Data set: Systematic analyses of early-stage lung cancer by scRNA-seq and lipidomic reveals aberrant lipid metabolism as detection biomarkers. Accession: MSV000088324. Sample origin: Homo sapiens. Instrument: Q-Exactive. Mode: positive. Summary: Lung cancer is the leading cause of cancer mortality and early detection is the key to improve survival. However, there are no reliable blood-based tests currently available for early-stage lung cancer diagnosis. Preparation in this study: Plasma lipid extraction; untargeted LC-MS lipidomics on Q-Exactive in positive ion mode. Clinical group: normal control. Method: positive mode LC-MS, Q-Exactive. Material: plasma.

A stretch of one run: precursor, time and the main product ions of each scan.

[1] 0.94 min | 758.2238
over 70%: 299.063
30 to 70%: 91.058 167.056 239.096 359.029 429.091
10 to 30%: 73.048 149.045 184.074 225.044 281.052 285.010 300.063 344.976 355.069 503.105
up to 10%: 53.010 63.897 89.896 91.931 110.884 127.085 247.866 410.744 415.037 435.507 452.249

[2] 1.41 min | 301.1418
over 70%: 301.142
10 to 30%: 106.066
up to 10%: 91.931 93.058 98.976 102.092 283.174

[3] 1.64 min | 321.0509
over 70%: 195.042
30 to 70%: 83.050 321.050
10 to 30%: 113.000 127.016 165.031
up to 10%: 55.055 59.061 60.065 60.082 71.050 84.053 117.010 166.035 179.047 183.042 196.046 209.058 229.002 261.029

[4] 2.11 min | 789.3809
over 70%: 437.194
10 to 30%: 375.179 438.198
up to 10%: 104.107 184.074

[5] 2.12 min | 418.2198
over 70%: 119.086
30 to 70%: 120.089
10 to 30%: 121.093
up to 10%: 59.061 69.034 91.055 92.058 107.086 108.089 119.050 133.065 135.081 136.084

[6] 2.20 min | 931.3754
over 70%: 517.174
10 to 30%: 437.194 518.177
up to 10%: 195.042 438.198

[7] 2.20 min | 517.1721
over 70%: 517.174
30 to 70%: 102.128
up to 10%: 59.061 60.082 83.050 85.102 91.933 103.131 119.086 132.139 195.042

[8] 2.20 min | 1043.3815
over 70%: 517.174 549.200
10 to 30%: 518.177 550.203
up to 10%: 83.049 127.016 148.997 189.032 195.042 219.039 227.068 249.049 323.139 423.192

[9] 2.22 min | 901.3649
over 70%: 487.163
10 to 30%: 437.194 488.167
up to 10%: 86.097 91.933 104.108 184.074 438.198 439.200

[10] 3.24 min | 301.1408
over 70%: 301.143
30 to 70%: 91.929
10 to 30%: 106.066
up to 10%: 91.935 102.092 234.243 240.232 255.111 283.176

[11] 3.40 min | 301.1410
over 70%: 301.143
10 to 30%: 91.930 106.066
up to 10%: 102.092 114.013 255.114

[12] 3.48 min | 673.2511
over 70%: 59.061
10 to 30%: 157.077 198.993 331.086
up to 10%: 57.071 71.086 73.029 83.050 88.113 89.060 133.086 141.070 147.117 175.016 239.048 270.817 275.024 317.125 341.664 387.148 431.806 505.097 561.155 617.219

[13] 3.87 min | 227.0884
over 70%: 84.960
10 to 30%: 102.971 125.987 143.997
up to 10%: 120.981 149.024 162.008 163.028 184.100 186.059

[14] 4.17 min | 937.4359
over 70%: 301.142 659.288
10 to 30%: 302.146 660.287
up to 10%: 88.862 91.932 300.148 431.392 642.223 690.778 721.258 743.149

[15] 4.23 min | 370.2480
over 70%: 334.272
10 to 30%: 335.275 370.249
up to 10%: 59.061 91.930 320.257

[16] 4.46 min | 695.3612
over 70%: 59.061
10 to 30%: 91.931
up to 10%: 103.040 143.968 169.886

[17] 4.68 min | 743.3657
over 70%: 59.061
10 to 30%: 91.931 743.360
up to 10%: 60.065 71.087 74.097 120.952 193.193 595.197 608.605 696.020

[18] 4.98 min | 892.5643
over 70%: 219.102 259.169
30 to 70%: 163.039
10 to 30%: 104.108 184.074 203.107 219.175 260.173
up to 10%: 65.039 73.029 83.050 86.097 91.928 91.933 118.981 164.042 182.107 220.105 470.423 745.391 794.373

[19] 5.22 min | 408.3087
over 70%: 81.019 250.178
30 to 70%: 94.027 221.175
10 to 30%: 136.074 150.089 164.105 178.121 206.152 236.162 266.173
up to 10%: 89.060 91.931 95.035 108.043 122.058 137.081 192.136 195.123 220.167 222.180 248.162 249.170 251.181 267.176 362.304 391.343 406.294

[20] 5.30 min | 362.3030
over 70%: 362.303
10 to 30%: 91.929
up to 10%: 69.071 88.964 103.056 103.877 109.101 129.019 172.135 196.047 219.981

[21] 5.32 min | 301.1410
over 70%: 301.143
10 to 30%: 91.928 91.934 102.092 106.066
up to 10%: 68.098 93.058 113.897 158.049 201.009 252.831

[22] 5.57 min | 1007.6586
over 70%: 184.074
10 to 30%: 86.097 125.000
up to 10%: 91.933 104.108 183.872 185.078 401.707 614.636 835.044 1007.672

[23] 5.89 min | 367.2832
over 70%: 367.283
30 to 70%: 88.113 91.930
10 to 30%: 59.061
up to 10%: 91.935

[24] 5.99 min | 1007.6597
over 70%: 184.074
10 to 30%: 86.097 91.931 125.000 259.171
up to 10%: 109.140 123.112 185.076 229.848

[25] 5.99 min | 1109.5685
over 70%: 1109.565
30 to 70%: 184.074
10 to 30%: 86.097 91.933
up to 10%: 102.055 119.086 125.000 181.027 227.046 296.675 356.143 369.183 675.537 707.825 1100.667

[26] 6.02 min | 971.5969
over 70%: 184.074
30 to 70%: 897.512
10 to 30%: 86.097 91.928 125.000 898.512
up to 10%: 91.934 185.077 206.220 219.175 745.978 857.442 858.451 859.444 869.514 896.499 914.516 915.514 954.594

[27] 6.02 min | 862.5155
over 70%: 184.074
10 to 30%: 86.097 125.000
up to 10%: 60.082 64.938 73.029 91.932 104.107 153.110 185.077 288.960 354.305 475.227 654.561 684.266 737.298

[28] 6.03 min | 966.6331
over 70%: 219.102 259.170
30 to 70%: 163.039
10 to 30%: 91.933 163.112 184.073 203.107 219.175 260.174
up to 10%: 86.097 91.927 107.050 134.121 191.107 204.111 220.106 462.479 494.459 542.284 597.339 617.412 764.418

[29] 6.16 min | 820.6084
over 70%: 184.074
10 to 30%: 86.097 125.000
up to 10%: 59.061 91.933 104.108 185.078 232.956 331.674 410.487 671.323 756.723 802.593

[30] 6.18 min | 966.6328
over 70%: 259.170
10 to 30%: 203.107 260.173
up to 10%: 91.928 91.934 161.097 163.112 184.074 188.084 217.159 219.102 219.175 525.286 747.420

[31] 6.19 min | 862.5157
over 70%: 184.074
10 to 30%: 86.097 91.928 862.504
up to 10%: 91.934 96.900 125.000 192.142 706.478

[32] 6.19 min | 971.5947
over 70%: 184.074
10 to 30%: 86.097 938.583
up to 10%: 91.933 125.000 185.077 219.175 301.175 337.077 369.205 427.251 677.405 897.507 939.598

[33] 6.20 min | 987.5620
over 70%: 987.565
30 to 70%: 86.097 184.074 954.559
10 to 30%: 91.930 125.001
up to 10%: 213.189 219.141 261.841 263.169 945.464 955.564

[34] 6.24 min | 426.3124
over 70%: 390.335
30 to 70%: 426.311
10 to 30%: 88.113 391.337
up to 10%: 59.061 71.086 89.116 376.319 377.323 390.387

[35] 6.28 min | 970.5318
over 70%: 184.074
10 to 30%: 86.097 125.000 970.534
up to 10%: 71.074 91.928 91.934 104.108 157.045 185.077 211.062 219.175 259.170 260.171 327.312 331.933 369.205 517.092 607.290 878.280 938.585

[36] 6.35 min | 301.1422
over 70%: 301.142
10 to 30%: 106.066
up to 10%: 65.015 91.932 102.092

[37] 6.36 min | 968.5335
over 70%: 184.074
10 to 30%: 86.097 125.000 968.538
up to 10%: 91.112 91.928 91.933 98.985 112.934 185.078 203.107 259.170 260.173 391.310 629.076 689.055 709.623 839.481

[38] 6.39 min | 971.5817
over 70%: 184.074
10 to 30%: 86.097 91.932 125.001
up to 10%: 70.085 104.108 123.022 185.078 219.176 289.278 759.195 807.809 897.505 898.516 944.605

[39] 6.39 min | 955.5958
over 70%: 184.074 955.594
10 to 30%: 86.097 125.000 219.175
up to 10%: 71.074 76.097 79.087 91.932 104.108 137.059 184.049 185.078 301.177 369.204 677.400 678.407 703.418 750.016 768.521 771.496 866.070 889.320

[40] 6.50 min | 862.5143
over 70%: 184.074
10 to 30%: 86.097 125.000 862.515
up to 10%: 60.082 104.107 185.078

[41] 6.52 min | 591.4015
over 70%: 188.071
30 to 70%: 216.066
10 to 30%: 160.076
up to 10%: 59.061 88.113 91.930 102.128 104.108 132.081 159.068 184.075 189.074 217.069 556.361

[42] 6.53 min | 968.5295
over 70%: 184.074
10 to 30%: 86.097 125.000 259.170 968.532
up to 10%: 71.074 91.930 98.985 104.108 163.039 185.077 198.090 203.107 219.102 260.173 932.546

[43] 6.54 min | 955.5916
over 70%: 955.593
30 to 70%: 184.074
up to 10%: 71.074 86.097 98.985 104.108 125.000 185.078 203.108 219.174 259.170 260.174 261.179 301.177 329.215 357.205 369.204 370.209 371.223 427.248 443.242 473.254 631.399 661.410 677.404 678.405 703.418 734.438

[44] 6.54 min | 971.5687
over 70%: 184.074
30 to 70%: 971.564
10 to 30%: 86.097 125.000
up to 10%: 71.073 98.985 104.107 107.954 185.077 186.078 897.514

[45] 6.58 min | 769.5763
over 70%: 769.576
10 to 30%: 329.243 429.279
up to 10%: 56.034 59.061 61.038 72.879 91.932 141.165 184.074 330.248 343.259 428.280 463.321 503.316 520.604 537.178

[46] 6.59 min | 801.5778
over 70%: 341.237
30 to 70%: 359.247 443.269
10 to 30%: 323.226 342.240
up to 10%: 56.966 91.933 112.991 131.002 149.013 175.045 177.043 184.074 324.230 360.250 364.253 397.263 415.274 416.277 444.273 461.279 489.312 663.528 664.526 681.535 755.571 756.571

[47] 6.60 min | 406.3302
over 70%: 365.324
30 to 70%: 406.330
10 to 30%: 99.064 366.328
up to 10%: 63.043 73.029 81.053 360.324 361.327 364.325

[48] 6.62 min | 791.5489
over 70%: 341.237
10 to 30%: 323.226 342.240 359.247 415.274
up to 10%: 56.966 86.097 98.976 112.992 131.002 149.012 184.074 324.228 360.251 364.254 382.262 397.263 416.277 433.239 434.244 489.310 663.524 664.529 681.534 682.535 755.572 756.576 791.551

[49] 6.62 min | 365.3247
over 70%: 365.324
10 to 30%: 99.064
up to 10%: 62.983 63.042 81.053 90.015 91.928 91.933 225.799 291.287 347.314

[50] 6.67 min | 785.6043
over 70%: 161.030
30 to 70%: 399.296 427.295
10 to 30%: 133.035 184.074 361.280 665.560 739.596
up to 10%: 57.071 59.061 86.097 91.930 125.000 143.019 162.031 179.041 228.945 341.237 341.306 343.270 362.283 400.297 417.306 427.763 428.294 666.558 721.581 740.593

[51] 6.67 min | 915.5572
over 70%: 184.074
30 to 70%: 341.236 378.288 425.169 481.193
10 to 30%: 86.097 91.928 91.934 459.176 557.244 557.351
up to 10%: 70.019 125.000 140.896 158.907 164.213 185.077 245.158 259.169 359.248 378.790 426.170 439.145 443.177 457.155 557.443
